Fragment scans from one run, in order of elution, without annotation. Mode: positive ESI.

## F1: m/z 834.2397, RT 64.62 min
strong (>25%):
281.1009,355.1498,356.1387,357.1426
medium (5-25%):
267.0368,268.1342,269.0553,282.1190,283.0968,341.0827,429.2401,430.1835,431.2530,503.2285,504.2453,505.2369,579.3156,747.6901,775.7828,817.2483
weak (<5%):
221.0981,342.1577,343.2073,357.9969,415.1815,417.1977,577.2883,578.3997,774.8568,815.9335

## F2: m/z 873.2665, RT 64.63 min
strong (>25%):
184.0732
medium (5-25%):
106.9246,146.9814,185.0781,274.9693,665.6451,689.5746,813.5729,814.5776,854.8323
weak (<5%):
106.9096,144.1438,167.9633,204.8566,339.7059,392.2121,475.3191,637.8297,726.7712,787.1329,787.1942,838.0137,849.5625,862.2065

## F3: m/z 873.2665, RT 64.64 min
strong (>25%):
813.8088,814.8499,854.9789,856.0458
medium (5-25%):
184.1188,599.6338,687.9097,688.8154,813.1597,815.8822,829.8434,837.0317,838.0597,857.1113
weak (<5%):
369.2291,549.7646,576.6665,585.8063,616.6056,689.7789,690.8721,761.0127,761.7684,773.0076,784.9180,785.8424,798.9840,800.0118,811.1437,812.1592,817.9147,825.1022,827.1425,828.2289,830.8151,840.9031

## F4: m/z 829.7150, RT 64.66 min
strong (>25%):
184.0343,688.7848,811.8385
medium (5-25%):
667.8499,687.9856
weak (<5%):
184.8277,769.9489,770.7064,812.9392

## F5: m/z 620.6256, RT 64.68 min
strong (>25%):
602.7632
medium (5-25%):
250.3031,251.2710,252.2919,264.3007,265.2815,266.2817,590.7632,601.9257
weak (<5%):
589.8850,592.8899,600.8813,603.4931

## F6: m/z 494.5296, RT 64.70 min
strong (>25%):
439.3302
medium (5-25%):
477.5245

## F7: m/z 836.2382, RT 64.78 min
strong (>25%):
149.0448,184.0732,221.0841,223.0804,225.0433,239.0947,299.0622,301.0589,355.0696,356.0706,357.0676,358.0677,652.6002,776.5931
medium (5-25%):
146.9817,151.0418,167.0554,207.9979,222.0846,227.0385,241.0913,281.0510,282.0510,283.0487,285.0097,286.0089,287.0065,300.0626,302.0594,359.0603,360.0282,361.0268,362.0268,417.0345,653.6081,748.4943

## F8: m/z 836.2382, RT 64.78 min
strong (>25%):
355.1651,356.1767,357.1498,358.1214,776.7854,777.7963
medium (5-25%):
184.0906,267.0009,269.0233,281.0915,282.0872,283.1130,359.0954,431.1993,432.1740,433.2401,504.2839,505.2404,506.2579,507.2180,749.7217,819.3365
weak (<5%):
268.1164,284.0794,343.1161,429.1144,430.2645,448.4977,503.2320,581.3469,651.7700,652.7816,653.7766,748.8217,806.4868,818.0244

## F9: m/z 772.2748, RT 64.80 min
strong (>25%):
149.0450,184.0734,221.0844,225.0430,239.0950,281.0514,295.1033,299.0620
medium (5-25%):
167.0556,313.1139,355.0704,369.1222
weak (<5%):
147.0657,207.0321,209.0115,227.0221,285.0099,359.0287

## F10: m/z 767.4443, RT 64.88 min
strong (>25%):
375.4319,393.4384,749.9478,750.6597
medium (5-25%):
340.1337,625.6970,626.6439,707.6610,711.7634,748.8242
weak (<5%):
184.1274,392.4663,586.7305,587.7744,636.9513,643.8229,669.0596,669.7327,693.7521,706.9677,708.6725,709.7568,710.7821,723.7334,724.7986

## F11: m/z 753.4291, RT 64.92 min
strong (>25%):
361.4126,379.4583,735.9302,736.5780
medium (5-25%):
340.0202,362.3038,392.2931,393.3500,696.7300,697.7098,734.7905
weak (<5%):
364.4074,389.3961,612.7375,622.7854,628.7757,694.7791,695.8164,709.7046

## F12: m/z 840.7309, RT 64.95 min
strong (>25%):
184.0732,657.6320,781.6264
medium (5-25%):
146.9817,185.0766,207.9975,656.6262,775.5441
weak (<5%):
124.9997,635.6521,655.6272,780.6158

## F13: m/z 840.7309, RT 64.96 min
strong (>25%):
781.8000,822.8647
medium (5-25%):
655.7285,660.8972,763.7744,780.7850,793.7610
weak (<5%):
184.0651,657.8200,699.8083,823.6801

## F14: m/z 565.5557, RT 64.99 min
strong (>25%):
281.3008,309.3324,536.7095,537.7132,546.6517,547.6755
medium (5-25%):
127.1161,141.1179,155.1703,169.1475,183.1569,197.2324,239.2323,253.2198,267.3078,282.3062,291.3218,297.3118,298.3593,299.3069,310.3350,327.3709,506.7030,507.5634,523.7011,529.7289,548.5201
weak (<5%):
113.0548,123.1642,137.1082,211.1606,257.2437,268.2837,308.6958,532.7209,533.6745

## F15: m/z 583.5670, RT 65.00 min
strong (>25%):
565.6625,566.6556
medium (5-25%):
229.1098,313.3500,525.6451,527.5630,537.5541,547.6722,548.6808,564.7385,574.0320
weak (<5%):
201.1618,247.1370,285.3141,301.3448,397.3056,415.4941,429.4586,498.1772,501.7305,523.7440,526.5901,528.5613,540.6501,549.5676,555.6881,567.4946,574.9368

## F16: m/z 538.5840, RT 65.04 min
strong (>25%):
284.2955,285.2988,538.5844
medium (5-25%):
286.3018

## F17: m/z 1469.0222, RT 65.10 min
strong (>25%):
359.2120,460.3609,597.5638,783.7596,809.9141,828.7958,843.6133,847.7354,851.6666,853.5531,855.6686,860.1776,866.1354,869.7753,875.7509,877.7627,880.0393,889.6896,893.3966,895.6700,896.7183,897.6475,902.5419,921.7213,964.0997,1014.0436,1059.4327,1133.2400,1261.8850,1305.3855,1339.4873,1393.4960,1395.4093,1396.6522,1408.5009,1451.5208

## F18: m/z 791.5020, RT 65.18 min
strong (>25%):
184.0732
medium (5-25%):
185.0767,186.0778,264.2683,668.6309
weak (<5%):
125.0000,146.9817,164.0081,262.2529

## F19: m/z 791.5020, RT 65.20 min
strong (>25%):
184.0100,607.7076,651.7861,668.8118,774.6562
medium (5-25%):
185.0087,322.0472,605.6637,606.7714,612.8492,732.7596,734.8348,749.8179,762.8074,775.6240
weak (<5%):
186.0626,264.3049,281.3359,292.3152,350.4016,417.4554,507.4749,520.7625,534.7288,549.1887,550.7319,568.8309,614.8248,630.7736,651.0561,652.7941,728.9312,731.3801,733.7181,748.9525,760.8967

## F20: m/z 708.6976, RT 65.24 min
strong (>25%):
409.3943,632.7527,650.7401,651.7106,652.6434,689.8859,690.7743,691.7273
medium (5-25%):
184.0754,407.4663,411.4614,435.4914,577.7460,581.4942,582.6033,603.7135,621.8209,648.8135,662.6902,663.7173,672.6432,673.7839,676.9019
weak (<5%):
393.4856,437.4915,467.5244,533.2549,567.7446,575.6689,580.5416,620.9220,630.8643,645.8221,647.9205,649.9131,699.4799

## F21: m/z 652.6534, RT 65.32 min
strong (>25%):
634.8495
medium (5-25%):
616.8575,633.9502,635.7566
weak (<5%):
300.3068,589.8427,606.8994,633.1160

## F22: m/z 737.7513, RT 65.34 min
strong (>25%):
184.0732,185.0767,681.5377
medium (5-25%):
109.1008,120.9429,123.1176,163.1504,186.0780,260.0490,314.6725,325.1562,435.4756,519.5613,625.4861
weak (<5%):
704.0463

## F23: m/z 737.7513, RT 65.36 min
strong (>25%):
681.6638,702.6986,719.6965,720.7645
medium (5-25%):
184.0430,613.7372,632.9573,650.8201,663.6267,677.7347,679.1202,679.7755,701.8738
weak (<5%):
413.3790,443.4656,466.4399,467.4092,507.6657,517.5833,531.4587,534.4668,549.5938,585.9884,595.7717,607.6743,611.7402,636.8252,652.7452,661.6726,684.8444,691.7990,692.9093,695.8120,703.5583,709.8909,715.0316

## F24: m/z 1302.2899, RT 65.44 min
strong (>25%):
1270.2705,1284.3040,1302.2743
medium (5-25%):
570.7124,586.4937,605.9077,609.7161,660.0377,677.5327,681.7363,691.7825,695.8627,801.8912,821.0745,886.7645,889.9421,964.0442,967.0616,1011.0315,1038.1393,1041.0646,1055.1573,1068.1570,1098.3263,1132.3287,1172.4703,1200.5289,1214.6202,1228.5756,1239.4130,1242.3195,1244.3470,1255.0873,1258.6404,1266.6014,1285.4935

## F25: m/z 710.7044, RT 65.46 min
strong (>25%):
652.8789,653.7196,654.6992,692.8860
medium (5-25%):
479.4586,634.8479,636.6167,650.4630,652.0166,655.7319,674.9554,675.8523,691.9427,693.7205,701.5865
weak (<5%):
350.4084,355.4120,453.4792,455.5546,538.9373,565.5713,594.7573,597.6035,598.6708,615.9675,622.9082,629.7273,645.8156,647.8311,651.1985,656.8096,664.8939,665.7772,674.2106,678.9595,694.9645

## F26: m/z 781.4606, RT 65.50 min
strong (>25%):
389.4671,407.4518,764.3933
medium (5-25%):
340.0203
weak (<5%):
763.1118

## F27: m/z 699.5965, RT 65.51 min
strong (>25%):
357.3322,429.3891,681.7296
medium (5-25%):
375.3318
weak (<5%):
269.3040,385.4141,447.3568,680.8231

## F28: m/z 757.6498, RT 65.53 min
strong (>25%):
672.8424,697.7268,699.8638,739.9241
medium (5-25%):
184.1669,505.5550,616.7673,626.9718,640.7734,644.8088,645.7635,698.7167,701.8038,721.7737,738.8586,740.8994
weak (<5%):
281.2781,429.1754,473.5032,475.5605,484.5905,491.5033,503.1201,587.7266,627.8757,658.0270,681.9951,683.6399,695.8845,700.6780,712.0642,722.8688,724.8920,725.8242,726.7356,738.1943

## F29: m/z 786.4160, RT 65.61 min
strong (>25%):
184.0990,448.4482,768.8882
medium (5-25%):
339.4030,392.4306,395.4225,474.5246,601.8058,645.8342,699.8324,726.8365,727.9174,767.9391,769.7526
weak (<5%):
390.3953,391.8069,423.7142,449.4405,522.6118,725.9186,728.9783,742.9402,744.8651,750.0233,751.0093,755.0651

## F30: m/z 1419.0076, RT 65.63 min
strong (>25%):
458.4344,525.3605,694.7184,723.6382,724.8430,769.9569,784.9358,814.7687,836.6931,844.5868,855.7798,861.0447,926.1841,982.1804,1011.9348,1034.9052,1037.0463,1129.4541,1130.3080,1189.5024,1239.4290,1271.1344,1289.3517,1295.6458,1345.3070,1358.3486,1359.4550,1361.1627,1386.8062,1400.6505,1401.6163,1402.3124
medium (5-25%):
780.6283,926.7980,1116.4723,1382.5034

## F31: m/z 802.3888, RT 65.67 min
strong (>25%):
184.0565,661.8242,784.0092
medium (5-25%):
184.9070,759.8777,784.9875
weak (<5%):
548.5661,660.9830,742.0901,742.9506,743.9207,745.9429,758.9004,765.9888,785.9945

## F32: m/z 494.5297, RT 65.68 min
strong (>25%):
439.3053,476.5522

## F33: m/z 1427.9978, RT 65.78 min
strong (>25%):
439.3536,576.9525,670.0623,760.8850,825.6890,826.7767,850.6414,851.7463,852.6575,878.6871,1354.5436,1366.6630,1368.3766,1369.9104,1409.4838,1410.4746
medium (5-25%):
575.7126,577.6681,605.6624,635.6650,664.3784,799.9395,801.0474,834.6315,839.2438,866.0106,936.0314,1115.2416,1119.8397,1146.1650,1158.4609,1253.6265,1254.9886,1296.3645,1340.2365,1382.2196

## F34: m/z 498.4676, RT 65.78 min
strong (>25%):
498.4669
weak (<5%):
240.2690,241.2720,268.3003,269.3034,296.3314,297.3347,479.5388

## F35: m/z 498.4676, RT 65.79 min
strong (>25%):
479.7286,480.6568,481.4665

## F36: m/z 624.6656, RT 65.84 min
strong (>25%):
606.8557
medium (5-25%):
301.3175,588.7924,589.8723,605.8964,607.7795

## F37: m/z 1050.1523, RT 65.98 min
strong (>25%):
524.5765,525.5798,526.5834
weak (<5%):
268.2999,296.3311

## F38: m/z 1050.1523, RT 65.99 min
strong (>25%):
524.7979,525.7023,526.6378

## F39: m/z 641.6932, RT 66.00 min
strong (>25%):
524.5761
medium (5-25%):
118.1228,268.3002,296.3314,506.5661
weak (<5%):
510.5618

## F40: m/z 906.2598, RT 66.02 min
strong (>25%):
149.0448,184.0732,221.0841,225.0428,239.0947,281.0510,285.0096,299.0617,341.0177,355.0698,359.0285,429.0884
medium (5-25%):
167.0554,295.1024,344.9764,400.9850,415.0363,418.9958
weak (<5%):
185.0770,207.0324,227.0226,266.9990,326.9634,342.9945,475.0011,489.0547

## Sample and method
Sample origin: Homo sapiens
MS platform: LTQ Orbitrap Velos
Preparation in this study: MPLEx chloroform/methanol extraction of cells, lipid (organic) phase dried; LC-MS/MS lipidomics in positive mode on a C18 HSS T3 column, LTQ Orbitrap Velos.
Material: primary lung fibroblasts
Treatment: icMERS-CoV infection
Method: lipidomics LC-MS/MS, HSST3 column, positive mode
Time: 48 h
Data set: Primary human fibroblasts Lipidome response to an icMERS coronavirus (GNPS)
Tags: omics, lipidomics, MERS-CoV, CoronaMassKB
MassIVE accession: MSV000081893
